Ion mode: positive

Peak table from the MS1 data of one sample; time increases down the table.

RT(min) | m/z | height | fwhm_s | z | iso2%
3.86 | 1162.303 | 5.6e1 | 5 | - | -
3.86 | 1184.272 | 3.3e1 | 5 | - | -
3.86 | 407.172 | 1.7e1 | 7 | - | -
3.87 | 207.139 | 2.5e1 | 3 | - | -
3.88 | 1183.237 | 4.3e1 | 3 | - | -
3.88 | 600.102 | 3.4e1 | 3 | 2 | -
3.88 | 599.599 | 1.8e1 | 4 | - | -
3.89 | 1151.290 | 3.6e1 | 3 | - | -
3.89 | 1182.205 | 2.7e1 | 2 | - | -
3.90 | 591.613 | 1.5e1 | 3 | - | -
3.90 | 349.142 | 1.5e1 | 6 | - | -
3.92 | 463.179 | 4.4e1 | 3 | - | -
3.92 | 112.959 | 1.4e1 | 2 | - | -
3.92 | 139.023 | 1.2e1 | 3 | - | -
3.92 | 545.037 | 3.1e1 | 2 | - | -
3.92 | 411.197 | 2.6e1 | 3 | - | -
3.92 | 385.128 | 1.9e1 | 3 | - | -
3.93 | 209.157 | 4.8e1 | 3 | - | -
3.93 | 644.163 | 3.4e1 | 5 | - | -
3.93 | 627.158 | 3.1e1 | 3 | - | -
3.93 | 664.570 | 1.9e1 | 2 | - | -
3.93 | 669.077 | 1.4e1 | 4 | - | -
3.94 | 666.076 | 4.1e1 | 4 | - | -
3.94 | 447.090 | 2.0e1 | 5 | - | -
3.94 | 662.061 | 1.7e1 | 3 | - | -
3.96 | 787.200 | 3.3e1 | 3 | - | -
3.96 | 459.184 | 2.2e1 | 3 | - | -
3.97 | 757.221 | 5.4e1 | 2 | 1 | -
3.97 | 640.272 | 2.1e1 | 7 | - | -
3.98 | 128.952 | 4.0e1 | 17 | - | -
4.00 | 186.957 | 2.3e1 | 10 | - | -
4.00 | 111.983 | 1.8e1 | 7 | - | -
4.03 | 411.197 | 4.2e1 | 4 | - | -
4.03 | 442.130 | 4.2e1 | 2 | - | -
4.03 | 652.808 | 5.3e1 | 3 | - | -
4.05 | 110.020 | 1.2e1 | 2 | - | -
4.07 | 451.123 | 1.7e1 | 4 | - | -
4.08 | 361.054 | 5.9e1 | 2 | - | -
4.08 | 699.117 | 5.6e1 | 4 | - | -
4.08 | 436.010 | 4.2e1 | 4 | - | -
4.09 | 787.232 | 5.9e1 | 4 | - | -
4.09 | 293.066 | 3.0e1 | 3 | - | -
4.09 | 304.165 | 1.9e1 | 4 | - | -
4.11 | 111.020 | 3.2e1 | 27 | - | -
4.11 | 840.083 | 2.2e1 | 3 | - | -
4.11 | 322.177 | 2.1e1 | 3 | - | -
4.11 | 841.087 | 2.0e1 | 3 | - | -
4.11 | 112.016 | 1.1e1 | 4 | - | -
4.12 | 307.043 | 1.4e1 | 2 | - | -
4.13 | 151.039 | 4.3e1 | 2 | - | -
4.15 | 588.148 | 5.9e1 | 5 | - | -
4.15 | 773.181 | 5.9e1 | 4 | 1 | -
4.15 | 1153.276 | 2.0e1 | 3 | - | -
4.15 | 665.091 | 1.8e1 | 4 | - | -
4.16 | 1182.219 | 5.8e1 | 3 | 1 | -
4.16 | 664.070 | 4.6e1 | 3 | - | -
4.16 | 610.262 | 3.8e1 | 8 | - | -
4.16 | 1694.465 | 2.7e1 | 2 | - | -
4.16 | 603.104 | 2.5e1 | 4 | 1 | -
4.16 | 1747.386 | 2.0e1 | 3 | 1 | -
4.16 | 141.052 | 1.9e1 | 4 | - | -
4.16 | 667.067 | 1.2e1 | 3 | - | -
4.17 | 592.104 | 5.2e1 | 3 | - | -
4.17 | 611.168 | 4.0e1 | 7 | - | -
4.17 | 1130.302 | 2.3e1 | 3 | - | -
4.17 | 591.615 | 2.1e1 | 3 | - | -
4.18 | 303.142 | 2.6e1 | 3 | - | -
4.19 | 181.050 | 3.3e1 | 3 | - | -
4.19 | 159.105 | 2.2e1 | 3 | - | -
4.20 | 128.954 | 3.8e1 | 3 | - | -
4.23 | 177.053 | 1.9e1 | 3 | - | -
4.24 | 481.260 | 3.0e1 | 4 | - | -
4.24 | 115.966 | 1.3e1 | 3 | - | -
4.24 | 169.979 | 1.2e1 | 3 | - | -
4.26 | 237.189 | 5.6e1 | 3 | - | -
4.28 | 596.395 | 4.3e1 | 4 | - | -
4.28 | 449.111 | 3.3e1 | 5 | - | -
4.29 | 1212.300 | 6.2e1 | 2 | 1 | -
4.29 | 529.041 | 4.9e1 | 3 | - | -
4.29 | 633.122 | 3.8e1 | 2 | - | -
4.29 | 1837.390 | 2.6e1 | 2 | - | -
4.29 | 653.083 | 2.5e1 | 3 | 1 | -
4.30 | 536.226 | 4.2e1 | 4 | - | -
4.31 | 145.933 | 1.7e1 | 5 | - | -
4.32 | 186.958 | 2.7e1 | 12 | - | -
4.32 | 787.229 | 1.4e1 | 4 | - | -
4.33 | 111.981 | 1.2e1 | 5 | - | -
4.34 | 611.160 | 4.0e1 | 9 | - | -
4.34 | 159.963 | 1.3e1 | 7 | - | -
4.35 | 593.139 | 1.8e1 | 7 | - | -
4.35 | 579.176 | 1.5e1 | 4 | - | -
4.38 | 395.090 | 5.1e1 | 3 | - | -
4.39 | 756.191 | 5.7e1 | 3 | - | -
4.39 | 105.031 | 2.7e1 | 3 | - | -
4.39 | 406.051 | 2.6e1 | 3 | - | -
4.39 | 665.078 | 2.2e1 | 4 | - | -
4.40 | 111.018 | 2.5e1 | 5 | - | -
4.40 | 197.085 | 2.4e1 | 3 | - | -
4.40 | 518.219 | 2.2e1 | 3 | - | -
4.40 | 773.205 | 2.1e1 | 4 | - | -
4.41 | 771.204 | 2.9e1 | 3 | - | -
4.41 | 809.191 | 5.8e1 | 4 | - | -
4.41 | 801.179 | 2.9e1 | 3 | - | -
4.42 | 1249.322 | 2.6e1 | 2 | - | -
4.42 | 840.123 | 2.5e1 | 4 | - | -
4.42 | 1466.301 | 2.1e1 | 2 | - | -
4.42 | 820.182 | 2.0e1 | 4 | - | -
4.42 | 171.995 | 1.2e1 | 6 | - | -
4.43 | 841.126 | 4.4e1 | 3 | 1 | -
4.43 | 819.202 | 4.4e1 | 5 | - | -
4.43 | 559.062 | 2.8e1 | 3 | - | -
4.43 | 1305.269 | 2.6e1 | 3 | - | -
4.43 | 651.621 | 2.3e1 | 3 | - | -
4.43 | 652.111 | 1.4e1 | 3 | - | -
4.44 | 580.165 | 1.6e1 | 3 | - | -
4.45 | 804.767 | 1.2e1 | 4 | - | -
4.47 | 579.173 | 4.7e1 | 3 | - | -
4.48 | 593.153 | 2.2e1 | 6 | - | -
4.50 | 112.018 | 1.2e1 | 7 | - | -
4.51 | 771.206 | 5.6e1 | 4 | - | -
4.52 | 801.216 | 5.5e1 | 3 | - | -
4.52 | 596.165 | 5.1e1 | 6 | - | -
4.53 | 653.129 | 2.5e1 | 4 | - | -
4.53 | 537.234 | 1.7e1 | 3 | - | -
4.54 | 115.965 | 1.6e1 | 7 | - | -
4.56 | 130.969 | 4.6e1 | 6 | - | -
4.56 | 435.117 | 2.1e1 | 3 | - | -
4.57 | 141.962 | 3.1e1 | 12 | - | -
4.59 | 186.959 | 2.7e1 | 7 | - | -
4.60 | 577.162 | 2.5e1 | 3 | - | -
4.61 | 112.015 | 1.5e1 | 18 | - | -
4.61 | 536.217 | 1.3e1 | 4 | - | -
4.62 | 128.952 | 4.3e1 | 33 | - | -
4.62 | 163.133 | 1.3e1 | 3 | - | -
4.63 | 581.150 | 2.3e1 | 3 | - | -
4.63 | 348.179 | 1.1e1 | 5 | - | -
4.63 | 370.249 | 3.5e1 | 4 | - | -
4.64 | 193.088 | 2.0e1 | 2 | - | -
4.64 | 611.158 | 1.4e1 | 4 | - | -
4.64 | 437.990 | 1.4e1 | 4 | - | -
4.65 | 323.131 | 6.2e1 | 3 | - | -
4.65 | 137.063 | 2.0e1 | 3 | - | -
4.66 | 520.187 | 5.5e1 | 4 | - | -
4.66 | 358.140 | 5.5e1 | 3 | - | -
4.67 | 341.133 | 5.6e1 | 3 | - | -
4.68 | 788.217 | 3.2e1 | 4 | - | -
4.68 | 115.964 | 1.4e1 | 8 | - | -
4.69 | 608.382 | 1.9e1 | 3 | - | -
4.69 | 111.983 | 1.8e1 | 5 | - | -
4.69 | 158.005 | 1.2e1 | 12 | - | -
4.71 | 186.958 | 2.2e1 | 4 | - | -
4.71 | 596.172 | 1.9e1 | 3 | - | -
4.72 | 485.107 | 1.9e1 | 3 | - | -
4.72 | 145.929 | 1.3e1 | 3 | - | -
4.73 | 110.019 | 1.2e1 | 16 | - | -
4.74 | 831.242 | 2.2e1 | 2 | - | -
4.74 | 655.180 | 3.5e1 | 4 | - | -
4.75 | 139.024 | 1.4e1 | 14 | - | -
4.76 | 130.967 | 5.3e1 | 14 | - | -
4.77 | 479.116 | 6.3e1 | 3 | - | -
4.77 | 480.112 | 1.7e1 | 3 | - | -
4.78 | 112.016 | 1.6e1 | 7 | - | -
4.80 | 577.154 | 4.2e1 | 12 | - | -
4.80 | 141.959 | 3.1e1 | 15 | - | -
4.80 | 596.161 | 1.3e1 | 4 | - | -
4.80 | 114.970 | 1.3e1 | 4 | - | -
4.81 | 111.019 | 4.2e1 | 52 | - | -
4.82 | 154.990 | 1.2e1 | 6 | - | -
4.83 | 758.351 | 2.6e1 | 4 | - | -
4.83 | 207.062 | 2.1e1 | 2 | - | -
4.84 | 758.690 | 1.7e1 | 3 | - | -
4.85 | 854.134 | 6.3e1 | 2 | - | -
4.85 | 855.151 | 4.2e1 | 3 | - | -
4.85 | 857.145 | 2.2e1 | 3 | - | -
4.85 | 624.275 | 2.7e1 | 7 | - | -
4.85 | 797.129 | 1.5e1 | 3 | - | -
4.85 | 429.069 | 1.3e1 | 4 | - | -
4.86 | 1594.347 | 3.7e1 | 4 | 1 | 62
4.86 | 398.052 | 1.7e1 | 4 | - | -
4.87 | 177.056 | 4.5e1 | 5 | - | -
4.87 | 595.167 | 3.9e1 | 9 | - | -
4.87 | 798.158 | 3.6e1 | 4 | - | -
4.87 | 413.066 | 3.4e1 | 4 | - | -
4.87 | 827.131 | 2.5e1 | 4 | - | -
4.87 | 809.175 | 2.2e1 | 4 | - | -
4.87 | 914.126 | 1.5e1 | 2 | - | -
4.87 | 1265.319 | 1.3e1 | 2 | - | -
4.88 | 648.081 | 3.0e1 | 4 | - | -
4.88 | 1563.395 | 2.7e1 | 3 | 1 | -
4.88 | 649.079 | 2.4e1 | 4 | - | -
4.89 | 414.061 | 2.2e1 | 3 | - | -
4.89 | 433.106 | 1.5e1 | 4 | - | -
4.90 | 626.288 | 1.4e1 | 4 | - | -
4.90 | 159.962 | 1.2e1 | 7 | - | -
4.92 | 301.070 | 4.3e1 | 3 | - | -
4.93 | 463.117 | 1.8e1 | 4 | - | -
4.94 | 207.065 | 5.6e1 | 4 | - | -
4.95 | 596.162 | 1.6e1 | 5 | - | -
4.96 | 130.970 | 5.0e1 | 4 | - | -
4.96 | 567.169 | 3.7e1 | 3 | - | -
4.96 | 624.283 | 2.5e1 | 3 | - | -
4.96 | 495.130 | 1.9e1 | 3 | - | -
4.97 | 579.168 | 2.6e1 | 5 | - | -
4.98 | 787.214 | 1.2e1 | 5 | - | -
4.98 | 169.981 | 1.2e1 | 4 | - | -
4.99 | 186.959 | 2.6e1 | 8 | - | -
4.99 | 671.178 | 2.4e1 | 8 | - | -
4.99 | 159.968 | 1.5e1 | 7 | - | -
5.01 | 114.971 | 1.2e1 | 11 | - | -
5.02 | 672.183 | 1.7e1 | 4 | - | -
5.02 | 209.152 | 1.6e1 | 3 | - | -
5.03 | 112.960 | 1.7e1 | 7 | - | -
5.04 | 662.178 | 1.2e1 | 2 | - | -
5.05 | 493.132 | 2.5e1 | 4 | - | -
5.05 | 738.114 | 1.8e1 | 3 | - | -
5.06 | 655.190 | 5.7e1 | 3 | 1 | -
5.06 | 331.088 | 3.2e1 | 3 | - | -
5.07 | 141.964 | 3.4e1 | 5 | - | -
5.07 | 145.932 | 1.4e1 | 7 | - | -
5.07 | 100.509 | 1.2e1 | 3 | - | -
5.09 | 186.959 | 2.7e1 | 12 | - | -
5.10 | 509.133 | 3.2e1 | 3 | - | -
5.12 | 447.185 | 5.6e1 | 3 | - | -
5.12 | 127.035 | 1.4e1 | 4 | - | -
5.13 | 317.028 | 5.7e1 | 5 | - | -
5.13 | 552.262 | 3.1e1 | 6 | 1 | -
5.14 | 128.953 | 4.6e1 | 21 | - | -
5.15 | 787.207 | 3.6e1 | 4 | - | -
5.16 | 111.987 | 2.0e1 | 4 | - | -
5.17 | 393.206 | 2.8e1 | 3 | - | -
5.18 | 640.193 | 1.7e1 | 3 | - | -
5.18 | 115.965 | 1.5e1 | 7 | - | -
5.19 | 607.157 | 2.0e1 | 4 | - | -
5.19 | 799.174 | 1.3e1 | 5 | - | -
5.20 | 503.185 | 2.0e1 | 4 | - | -
5.20 | 112.013 | 1.3e1 | 5 | - | -
5.23 | 112.960 | 1.2e1 | 5 | - | -
5.23 | 113.964 | 5.4e1 | 94 | 1 | -
5.23 | 141.956 | 3.1e1 | 4 | - | -
5.28 | 111.984 | 2.1e1 | 7 | - | -
5.28 | 163.040 | 1.2e1 | 3 | - | -
5.30 | 605.082 | 1.3e1 | 2 | - | -
5.30 | 509.133 | 1.2e1 | 4 | - | -
5.31 | 525.129 | 3.7e1 | 4 | - | -
5.31 | 771.226 | 3.4e1 | 5 | - | -
5.31 | 546.047 | 1.7e1 | 3 | - | -
5.32 | 829.179 | 3.2e1 | 6 | - | -
5.33 | 141.958 | 3.4e1 | 12 | - | -
5.33 | 186.958 | 3.4e1 | 6 | - | -
5.34 | 507.104 | 4.4e1 | 4 | - | -
5.34 | 846.231 | 1.4e1 | 4 | - | -
5.35 | 149.133 | 1.3e1 | 3 | - | -
5.36 | 266.058 | 2.4e1 | 4 | - | -
5.37 | 195.141 | 3.2e1 | 3 | - | -
5.40 | 111.987 | 1.7e1 | 5 | - | -
5.40 | 115.963 | 1.4e1 | 4 | - | -
5.41 | 128.953 | 5.0e1 | 28 | - | -
5.43 | 520.231 | 2.6e1 | 5 | - | -
5.43 | 110.018 | 1.4e1 | 11 | - | -
5.45 | 149.021 | 1.3e1 | 4 | - | -
5.45 | 741.208 | 1.2e1 | 4 | - | -
5.45 | 111.985 | 1.7e1 | 6 | - | -
5.46 | 171.992 | 1.4e1 | 4 | - | -
5.47 | 660.202 | 2.4e1 | 3 | - | -
5.47 | 100.510 | 1.3e1 | 3 | - | -
5.49 | 115.964 | 1.4e1 | 6 | - | -
5.50 | 744.213 | 5.1e1 | 3 | - | -
5.52 | 331.078 | 5.3e1 | 3 | - | -
5.53 | 771.214 | 2.4e1 | 4 | - | -
5.53 | 773.256 | 1.2e1 | 3 | - | -
5.54 | 754.250 | 5.8e1 | 3 | - | -
5.54 | 711.189 | 3.9e1 | 4 | 1 | -
5.54 | 169.978 | 1.7e1 | 5 | - | -
5.56 | 715.189 | 3.1e1 | 3 | - | -
5.56 | 429.173 | 1.6e1 | 3 | - | -
5.57 | 801.219 | 3.8e1 | 4 | - | -
5.57 | 557.165 | 2.6e1 | 3 | - | -
5.57 | 114.970 | 1.5e1 | 6 | - | -
5.59 | 186.957 | 3.3e1 | 14 | - | -
5.59 | 666.210 | 1.2e1 | 3 | - | -
5.61 | 111.986 | 1.8e1 | 4 | - | -
5.61 | 159.967 | 1.2e1 | 3 | - | -
5.65 | 720.226 | 3.0e1 | 3 | - | -
5.67 | 599.307 | 6.3e1 | 2 | 1 | -
5.67 | 771.240 | 3.4e1 | 3 | - | -
5.69 | 567.166 | 4.0e1 | 3 | - | -
5.69 | 739.181 | 1.4e1 | 3 | - | -
5.72 | 186.958 | 3.8e1 | 25 | - | -
5.72 | 711.192 | 2.8e1 | 3 | - | -
5.72 | 139.977 | 1.3e1 | 5 | - | -
5.72 | 493.135 | 1.8e1 | 4 | - | -
5.73 | 579.138 | 3.4e1 | 3 | - | -
5.73 | 171.994 | 1.2e1 | 4 | - | -
5.75 | 141.958 | 4.0e1 | 10 | - | -
5.78 | 213.148 | 6.1e1 | 5 | - | -
5.79 | 115.965 | 1.8e1 | 19 | - | -
5.80 | 580.133 | 2.7e1 | 4 | - | -
5.83 | 468.240 | 1.3e1 | 4 | - | -
5.83 | 141.961 | 3.7e1 | 24 | - | -
5.83 | 111.986 | 1.6e1 | 7 | - | -
5.83 | 139.985 | 1.3e1 | 6 | - | -
5.86 | 182.979 | 1.6e1 | 5 | - | -
5.90 | 237.957 | 4.8e1 | 4 | - | -
5.90 | 139.039 | 4.5e1 | 3 | - | -
5.90 | 121.029 | 2.0e1 | 3 | - | -
5.91 | 111.981 | 1.9e1 | 6 | - | -
5.91 | 112.959 | 1.4e1 | 10 | - | -
5.93 | 1478.652 | 1.8e1 | 4 | - | -
5.94 | 1468.761 | 2.5e1 | 5 | - | -
5.94 | 1467.461 | 2.5e1 | 5 | - | -
5.94 | 1478.337 | 1.7e1 | 4 | - | -
5.99 | 745.182 | 1.6e1 | 3 | - | -
6.00 | 128.952 | 4.7e1 | 25 | - | -
6.01 | 139.029 | 1.4e1 | 4 | - | -
6.04 | 128.951 | 5.0e1 | 6 | - | -
6.04 | 171.991 | 1.3e1 | 11 | - | -
6.06 | 775.214 | 2.2e1 | 5 | - | -
6.07 | 110.018 | 2.0e1 | 21 | - | -
6.08 | 659.200 | 3.4e1 | 4 | - | -
6.08 | 353.088 | 1.5e1 | 4 | - | -
6.09 | 186.956 | 4.1e1 | 5 | - | -
6.09 | 154.987 | 1.8e1 | 10 | - | -
6.12 | 114.972 | 1.4e1 | 8 | - | -
6.12 | 139.992 | 1.3e1 | 5 | - | -
6.13 | 629.134 | 2.8e1 | 3 | - | -
6.13 | 690.206 | 2.1e1 | 5 | - | -
6.13 | 169.976 | 1.4e1 | 4 | - | -
6.15 | 111.985 | 2.4e1 | 15 | - | -
6.15 | 145.926 | 1.3e1 | 4 | - | -
6.16 | 689.210 | 5.8e1 | 6 | - | -
6.16 | 156.972 | 1.2e1 | 10 | - | -
6.18 | 100.508 | 1.2e1 | 3 | - | -
6.20 | 145.932 | 1.2e1 | 6 | - | -
6.22 | 139.987 | 1.5e1 | 7 | - | -
6.22 | 154.994 | 1.6e1 | 5 | - | -
6.23 | 128.952 | 6.1e1 | 65 | - | -
6.24 | 557.167 | 4.1e1 | 4 | - | -
6.24 | 169.979 | 1.3e1 | 7 | - | -
6.27 | 316.157 | 1.4e1 | 3 | - | -
6.29 | 171.993 | 1.3e1 | 5 | - | -
6.30 | 115.964 | 2.1e1 | 6 | - | -
6.32 | 179.142 | 5.2e1 | 4 | - | -
6.32 | 161.132 | 3.4e1 | 3 | - | -
6.33 | 154.986 | 1.9e1 | 4 | - | -
6.34 | 111.981 | 2.0e1 | 11 | - | -
6.34 | 169.977 | 1.7e1 | 6 | - | -
6.34 | 257.227 | 1.7e1 | 4 | - | -
6.35 | 669.178 | 3.8e1 | 4 | - | -
6.36 | 171.998 | 1.1e1 | 9 | - | -
6.38 | 447.220 | 2.5e1 | 4 | - | -
6.39 | 111.985 | 1.8e1 | 5 | - | -
6.40 | 556.159 | 3.7e1 | 2 | - | -
6.41 | 824.298 | 5.9e1 | 2 | - | -
6.41 | 810.280 | 3.6e1 | 3 | - | -
6.41 | 141.961 | 3.3e1 | 12 | - | -
6.41 | 281.228 | 3.1e1 | 4 | - | -
6.41 | 605.289 | 3.0e1 | 4 | - | -
6.41 | 177.053 | 2.1e1 | 4 | - | -
6.41 | 659.108 | 1.3e1 | 2 | - | -
6.41 | 606.304 | 1.2e1 | 4 | - | -
6.42 | 547.286 | 6.0e1 | 3 | - | -
6.42 | 778.222 | 4.6e1 | 4 | - | -
6.42 | 521.275 | 1.9e1 | 3 | - | -
6.44 | 169.977 | 1.4e1 | 13 | - | -
6.47 | 729.196 | 4.3e1 | 4 | 1 | -
6.49 | 419.100 | 3.0e1 | 5 | - | -
6.49 | 171.992 | 1.2e1 | 4 | - | -
6.52 | 100.507 | 1.3e1 | 5 | - | -
6.54 | 186.960 | 3.1e1 | 5 | - | -
6.55 | 111.984 | 2.6e1 | 4 | - | -
6.56 | 159.965 | 1.4e1 | 15 | - | -
6.59 | 154.991 | 1.5e1 | 7 | - | -
6.60 | 112.961 | 1.3e1 | 3 | - | -
6.60 | 141.959 | 3.8e1 | 12 | - | -
6.60 | 145.931 | 1.4e1 | 8 | - | -
6.63 | 549.298 | 4.2e1 | 4 | - | -
6.63 | 315.230 | 2.5e1 | 4 | - | -
6.63 | 271.201 | 1.7e1 | 3 | - | -
6.63 | 301.255 | 1.5e1 | 5 | - | -
6.64 | 186.957 | 3.9e1 | 42 | - | -
6.69 | 182.976 | 1.9e1 | 4 | - | -
6.69 | 158.002 | 1.2e1 | 10 | - | -
6.71 | 143.958 | 1.3e1 | 3 | - | -
6.72 | 111.983 | 2.2e1 | 6 | - | -
6.73 | 158.008 | 1.2e1 | 5 | - | -
6.74 | 110.020 | 1.8e1 | 3 | - | -
6.75 | 112.956 | 1.2e1 | 7 | - | -
6.77 | 115.964 | 2.0e1 | 21 | - | -
6.77 | 145.928 | 1.2e1 | 9 | - | -
6.79 | 169.976 | 1.5e1 | 8 | - | -
6.80 | 141.959 | 4.0e1 | 6 | - | -
6.80 | 114.970 | 1.3e1 | 12 | - | -
6.81 | 171.996 | 1.6e1 | 5 | - | -
6.81 | 145.934 | 1.4e1 | 5 | - | -
6.83 | 110.018 | 1.7e1 | 12 | - | -
6.83 | 156.971 | 1.3e1 | 4 | - | -
6.87 | 111.980 | 1.9e1 | 5 | - | -
6.93 | 186.961 | 3.8e1 | 5 | - | -
6.93 | 115.967 | 1.7e1 | 11 | - | -
6.93 | 139.987 | 1.2e1 | 6 | - | -
